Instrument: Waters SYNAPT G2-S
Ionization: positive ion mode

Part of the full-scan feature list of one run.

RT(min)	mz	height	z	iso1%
11.86	645.466	4.8e2	1	50
11.86	775.618	4.6e2	-	-
11.86	780.706	4.6e2	-	-
11.86	795.723	4.5e2	-	-
11.86	539.353	4.3e2	-	-
11.86	717.559	4.3e2	-	-
11.86	825.693	4.1e2	-	-
11.86	436.038	3.9e2	-	-
11.86	855.739	3.7e2	-	-
11.86	712.607	3.6e2	-	-
11.86	734.542	3.6e2	-	-
11.86	847.701	3.3e2	-	-
11.86	388.394	3.2e2	-	-
11.86	635.495	3.0e2	-	-
11.87	489.209	9.0e2	-	-
11.87	675.514	6.8e2	1	47
11.87	867.687	4.7e2	-	-
11.87	776.622	4.7e2	-	-
11.87	670.561	4.3e2	1	54
11.87	883.717	3.5e2	-	-
11.87	952.728	3.5e2	-	-
11.87	849.766	3.1e2	-	-
11.87	704.549	3.0e2	-	-
11.89	803.647	7.2e2	-	-
11.89	163.098	3.1e2	-	-
11.91	827.634	5.4e2	-	-
11.91	813.635	3.9e2	1	80
11.91	594.368	3.6e2	-	-
11.91	900.798	3.5e2	1	88
11.91	816.662	3.5e2	-	-
11.93	691.488	1.1e3	1	47
11.93	647.483	5.4e2	-	-
11.93	923.746	4.5e2	-	-
11.93	819.646	4.0e2	-	-
11.93	771.561	3.8e2	-	-
11.93	922.735	3.7e2	-	-
11.93	172.095	3.5e2	-	-
11.93	899.781	3.4e2	-	-
11.93	884.721	3.3e2	-	-
11.93	898.788	3.0e2	-	-
11.94	785.571	5.9e2	-	-
11.94	649.477	4.6e2	-	-
11.94	790.655	4.1e2	-	-
11.94	718.507	4.1e2	-	-
11.94	593.422	3.4e2	-	-
11.96	539.376	5.8e2	-	-
11.96	690.532	4.9e2	-	-
11.96	817.602	4.8e2	-	-
11.96	489.291	4.6e2	-	-
11.96	337.105	4.5e2	-	-
11.96	819.630	4.3e2	-	-
11.96	826.631	3.9e2	-	-
11.96	884.759	3.5e2	-	-
11.96	775.624	3.3e2	-	-
11.98	782.569	3.6e3	1	45
11.98	822.757	8.8e2	-	-
11.98	664.455	4.4e2	-	-
11.98	908.714	3.9e2	-	-
11.98	790.595	3.8e2	-	-
11.98	804.545	3.4e2	-	-
11.98	805.558	3.3e2	-	-
11.98	856.713	3.0e2	-	-
11.99	401.238	8.6e2	-	-
11.99	870.706	5.5e2	-	-
11.99	706.507	5.4e2	-	-
11.99	733.571	4.8e2	-	-
11.99	701.534	3.7e2	-	-
11.99	743.519	3.1e2	-	-
12.01	654.601	5.6e2	-	-
12.01	301.074	5.0e2	-	-
12.01	814.581	4.6e2	-	-
12.01	920.715	4.2e2	-	-
12.01	747.569	3.4e2	-	-
12.01	539.366	3.0e2	-	-
12.03	818.631	6.0e2	-	-
12.03	715.482	5.4e2	-	-
12.03	695.592	5.0e2	-	-
12.03	846.708	4.2e2	-	-
12.03	782.727	4.1e2	-	-
12.03	820.642	4.1e2	-	-
12.03	696.594	3.8e2	-	-
12.03	601.440	3.5e2	-	-
12.05	644.457	1.5e3	-	-
12.05	874.783	5.8e2	-	-
12.05	635.481	4.0e2	-	-
12.05	761.562	3.6e2	-	-
12.05	236.167	3.4e2	-	-
12.05	379.192	3.3e2	-	-
12.05	1097.845	3.3e2	-	-
12.05	598.628	3.3e2	-	-
12.06	395.167	5.2e2	-	-
12.06	790.643	4.4e2	-	-
12.06	828.714	3.2e2	-	-
12.06	909.705	3.1e2	-	-
12.06	714.587	3.0e2	-	-
12.08	752.073	1.1e3	2	52
12.08	506.316	5.8e2	-	-
12.08	774.609	5.7e2	-	-
12.08	694.545	4.3e2	-	-
12.08	815.699	4.0e2	-	-
